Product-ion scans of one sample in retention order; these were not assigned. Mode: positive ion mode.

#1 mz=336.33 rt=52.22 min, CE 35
320.27 190
319.27 999
317.26 39
302.34 85
301.27 439
280.36 29
277.38 31
266.32 61
254.30 35
252.25 50
245.32 29
240.32 51
238.30 39
235.25 30
226.22 67
221.20 31
212.32 62
210.20 51
205.23 28
198.21 41
184.29 33
175.13 45
170.15 34
161.14 32
156.24 29
147.20 28
135.15 30
123.14 32

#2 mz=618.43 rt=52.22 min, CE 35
602.43 999
601.50 193
593.45 66
584.39 194
578.29 52
562.39 66
561.32 257
540.37 390
539.38 195
538.74 44
528.41 500
527.40 455
526.52 108
473.31 42
447.08 49
393.31 47
380.19 44
354.31 100
353.15 102
352.19 67
325.10 38
301.21 49
226.32 57
225.21 54
223.31 41
222.17 122
221.06 88
210.36 39

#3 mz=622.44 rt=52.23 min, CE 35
605.28 122
604.44 999
603.66 243
594.43 77
591.39 60
590.40 45
586.45 255
563.31 68
562.37 186
545.31 47
542.32 248
541.32 227
540.44 61
530.47 328
529.29 305
528.36 187
527.50 61
476.27 55
475.25 71
394.25 64
355.30 58
354.39 84
351.75 42
313.67 49
301.55 52
234.52 50
225.27 48
223.17 49

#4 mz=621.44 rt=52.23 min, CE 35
603.44 999
602.77 392
589.53 84
585.50 235
579.42 62
563.44 59
562.38 188
561.21 431
541.34 442
540.37 184
529.45 512
528.42 505
527.58 185
513.57 59
475.22 63
474.52 132
435.54 68
434.57 93
395.36 58
393.35 60
355.26 82
354.33 173
353.37 76
352.52 63
327.39 61
223.21 62
222.26 75
209.13 58

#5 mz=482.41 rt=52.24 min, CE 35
465.06 863
464.46 231
283.15 999

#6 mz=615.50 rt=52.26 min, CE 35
598.46 392
597.49 999
596.80 284
595.58 65
583.37 59
582.20 80
579.45 74
574.37 47
573.44 54
559.36 55
542.46 55
541.45 154
531.33 70
524.43 75
523.45 244
522.60 53
517.41 76
505.46 75
503.40 61
491.47 61
475.44 47
417.29 44
416.23 111
415.21 567
377.18 41
339.32 69
337.32 82
335.42 58

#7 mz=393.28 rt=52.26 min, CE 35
377.14 120
376.31 999
375.33 201
358.33 199
302.25 200
284.26 162
266.23 129
254.28 320
253.31 273
252.42 111
236.25 200
235.15 118
226.28 113
224.27 119
212.12 122
211.21 111
210.21 153
209.23 128
187.28 113
176.15 106
175.20 122
170.22 112
169.19 118
161.21 160
159.24 135
158.14 109
157.14 208
145.12 127

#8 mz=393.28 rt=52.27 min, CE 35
377.32 999
376.36 246
359.41 205
303.19 189
302.14 138
284.17 125
273.13 115
255.23 235
254.14 258
253.25 153
240.18 127
237.26 130
236.20 232
227.21 111
211.25 196
210.21 140
209.20 117
184.21 114
176.22 135
175.07 111
173.11 120
170.07 121
161.13 126
159.16 122
158.11 157
157.14 117
146.13 122
145.11 121

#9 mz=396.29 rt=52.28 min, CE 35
378.28 999
377.31 283
360.34 299
304.24 147
303.23 110
285.28 92
268.23 104
267.30 92
256.31 158
255.24 303
254.23 164
253.44 110
238.15 112
237.25 112
227.25 102
225.22 134
212.15 97
211.24 118
209.24 105
199.30 92
176.23 93
171.21 92
170.19 102
160.25 115
159.28 202
158.05 121
157.19 107
146.06 111

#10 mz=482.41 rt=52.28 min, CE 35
465.12 937
464.35 110
283.20 999

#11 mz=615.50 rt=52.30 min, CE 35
598.53 336
597.37 999
595.63 50
582.39 42
579.44 56
573.33 40
559.43 44
545.37 53
542.51 56
541.48 129
531.41 83
524.58 82
523.44 204
517.54 76
505.42 98
503.42 47
491.40 58
489.42 49
477.47 54
475.38 39
417.27 37
416.19 55
415.19 196
339.26 66
337.43 93
335.28 87
333.24 47
261.21 39

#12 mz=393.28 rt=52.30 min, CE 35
377.35 999
376.30 387
359.28 170
349.36 111
303.21 135
302.24 137
285.22 103
267.19 127
255.18 275
254.17 308
253.22 127
240.27 113
237.28 116
236.19 162
227.25 114
226.21 138
210.20 138
199.36 112
188.23 109
184.13 104
176.25 127
175.19 109
161.21 112
159.17 147
158.11 215
157.21 123
147.20 102
146.14 109

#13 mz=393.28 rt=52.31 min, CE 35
376.26 999
375.48 418
358.42 229
302.27 265
301.17 141
292.21 131
284.33 166
282.25 133
272.27 135
266.23 185
254.19 435
253.12 259
236.22 236
235.24 155
210.23 172
209.25 174
184.19 133
183.12 141
176.08 135
175.22 201
171.17 132
170.17 186
169.18 130
161.14 173
159.14 179
158.15 171
157.08 298
145.11 264

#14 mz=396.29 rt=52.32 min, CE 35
378.32 999
377.17 332
360.35 165
304.29 110
303.30 117
285.23 127
267.20 141
256.14 165
255.18 256
254.17 179
253.29 124
241.24 131
237.22 193
214.21 99
212.21 111
211.16 163
210.20 123
199.24 141
176.18 116
175.15 130
170.10 101
162.27 98
161.17 141
160.13 116
159.13 177
158.33 163
157.31 101
146.16 107

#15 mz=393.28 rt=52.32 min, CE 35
375.31 999
357.30 188
301.23 198
295.25 116
291.07 98
283.17 243
265.27 186
263.33 102
253.16 435
239.23 102
235.17 250
225.25 143
223.32 118
211.23 111
209.25 212
199.21 113
197.25 148
183.14 156
175.12 203
173.09 129
171.25 114
169.07 122
161.04 123
159.24 137
157.14 306
145.02 218
133.16 112
119.16 110

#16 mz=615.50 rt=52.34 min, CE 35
598.44 360
597.54 999
596.90 259
595.45 43
582.66 41
579.49 72
573.44 41
559.42 73
557.57 45
545.65 41
542.48 81
541.52 134
531.37 107
524.39 110
523.44 231
517.35 82
505.39 109
503.38 87
491.41 57
489.33 72
477.45 45
475.49 44
415.18 137
339.26 67
337.37 86
335.38 85
333.25 51
317.34 41

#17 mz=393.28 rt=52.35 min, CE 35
377.28 999
376.31 334
359.41 163
303.32 152
302.24 125
284.29 93
267.27 110
255.12 229
254.23 266
253.23 121
240.25 102
237.25 132
236.23 121
226.25 98
225.16 121
211.21 113
210.17 126
201.16 105
198.16 101
185.26 92
184.21 101
175.12 99
170.14 129
159.17 98
158.20 157
157.14 117
146.16 112
145.11 122

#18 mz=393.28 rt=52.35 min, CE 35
376.25 999
375.27 150
358.36 205
320.30 124
302.24 204
301.16 130
296.19 116
284.29 164
272.21 123
266.22 189
254.16 311
253.23 241
240.24 130
236.23 146
235.27 121
226.23 131
224.30 143
210.04 160
209.13 142
184.11 111
176.25 170
175.13 136
173.25 122
169.08 130
158.18 143
157.13 242
146.11 114
145.14 150

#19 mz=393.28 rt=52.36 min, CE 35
375.42 999
374.81 151
357.34 193
301.09 371
293.28 129
283.19 208
271.19 128
265.28 157
253.20 548
251.17 115
239.14 163
237.25 111
235.21 367
225.22 155
223.24 171
211.25 128
209.12 242
197.24 133
183.20 170
175.19 260
173.21 130
171.19 189
169.18 157
161.13 160
159.17 173
157.15 288
147.13 112
145.16 168

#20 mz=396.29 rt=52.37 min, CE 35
378.25 999
377.27 253
360.41 189
304.20 115
303.21 133
296.25 98
286.30 125
285.28 139
268.30 117
256.23 154
255.21 295
254.28 175
241.25 99
238.19 93
237.21 142
236.18 129
227.27 98
210.18 101
199.27 120
188.12 94
176.20 122
162.11 98
160.13 110
159.12 180
158.12 153
157.05 119
146.10 121
145.19 101

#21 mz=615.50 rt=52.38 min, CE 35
598.50 333
597.42 999
579.34 58
573.62 36
559.47 47
557.65 38
545.29 48
542.47 48
541.46 148
532.46 33
531.44 84
524.52 91
523.44 254
517.35 65
506.57 35
505.28 106
503.28 77
491.38 46
489.44 66
477.47 35
449.42 42
431.35 33
421.26 32
414.88 38
339.43 44
337.27 84
335.28 59
317.37 40

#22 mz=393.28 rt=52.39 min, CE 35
377.34 999
376.60 371
359.37 140
349.39 109
321.22 104
303.21 138
302.22 142
285.24 142
267.20 107
266.27 107
255.18 244
254.19 281
253.31 160
237.26 126
236.18 170
227.22 120
224.25 108
212.31 98
211.35 98
210.21 140
184.15 113
176.14 135
175.14 141
162.09 113
159.17 131
158.06 195
157.13 110
146.11 102

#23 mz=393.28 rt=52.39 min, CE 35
377.23 169
376.30 999
375.54 299
358.31 222
348.25 134
320.32 150
302.30 143
284.31 121
272.26 119
266.24 111
254.23 346
253.30 223
236.30 211
235.39 125
226.25 118
224.25 115
210.14 203
188.33 123
183.24 121
175.13 187
172.16 115
171.23 124
161.18 115
159.15 191
158.11 123
157.12 238
146.15 112
145.17 123

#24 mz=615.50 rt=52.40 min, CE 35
598.49 999
597.48 542
580.49 40
560.47 36
559.37 52
558.58 38
546.55 37
542.47 159
541.44 102
532.52 52
531.44 64
524.53 190
523.61 199
518.41 68
517.42 46
506.45 109
505.48 75
504.47 50
503.48 57
491.58 35
490.53 42
489.49 39
475.42 39
459.21 36
338.44 38
337.29 56
335.30 44
261.26 40

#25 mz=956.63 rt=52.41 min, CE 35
898.61 21
897.14 30
874.60 34
856.44 22
840.33 21
758.98 41
716.95 25
685.64 35
661.55 24
659.46 23
615.55 999
597.47 258
579.69 20
531.25 23
489.44 21
343.56 35
337.41 28
335.42 47
309.30 21

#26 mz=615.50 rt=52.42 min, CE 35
598.52 357
597.45 999
579.48 45
559.51 53
545.47 70
542.49 47
541.48 146
532.45 32
531.37 84
524.45 94
523.36 247
517.37 54
506.45 43
505.45 104
503.49 65
491.52 67
489.44 58
477.24 48
431.48 34
415.19 44
385.29 38
357.46 32
343.17 38
339.35 38
337.31 65
335.31 83
317.38 51
261.27 32

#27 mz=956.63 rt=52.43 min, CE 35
939.65 30
938.67 130
937.46 115
911.44 67
898.36 37
894.48 22
855.57 34
759.47 68
708.69 41
699.18 43
661.33 85
647.23 22
646.06 30
615.50 999
597.52 131
531.38 29
523.51 64
521.40 28
513.50 24
502.34 38
493.50 32
481.16 45
431.43 62
337.25 26
317.43 32
315.50 24
299.57 22
296.47 29

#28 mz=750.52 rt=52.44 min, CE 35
733.50 54
732.35 37
731.51 21
714.48 25
701.27 23
691.16 26
666.28 79
665.37 99
664.46 42
663.31 999
607.42 119
606.78 31
587.70 25
587.02 39
534.46 21
463.07 31

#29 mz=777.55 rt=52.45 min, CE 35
759.34 999
746.16 69
741.73 520
741.01 344
727.64 72
723.60 199
714.76 86
703.27 69
699.51 138
691.61 73
687.45 118
648.92 160
648.23 114
615.51 811
613.68 116
503.97 97
502.84 80
499.13 68
493.30 90
480.80 71
452.16 80
445.95 73
441.59 82
430.00 96
428.19 70
371.20 106
356.36 169
281.28 124

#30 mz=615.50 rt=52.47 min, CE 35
598.50 290
597.42 999
579.40 44
559.48 53
545.38 67
542.46 42
541.52 132
531.41 79
524.50 92
523.39 228
519.41 35
517.43 73
506.48 30
505.45 96
503.36 53
491.42 46
489.53 46
477.51 40
475.35 34
431.40 34
415.51 29
385.47 36
339.32 45
337.35 97
335.37 61
333.36 46
329.41 33
259.24 39

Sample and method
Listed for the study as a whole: Physcomitrium patens, blank sample
Instrument: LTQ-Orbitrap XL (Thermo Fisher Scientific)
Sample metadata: organism: Physcomitrium patens; tissue: gametophore; treatment: 14C treatment; strain: Gransden
Data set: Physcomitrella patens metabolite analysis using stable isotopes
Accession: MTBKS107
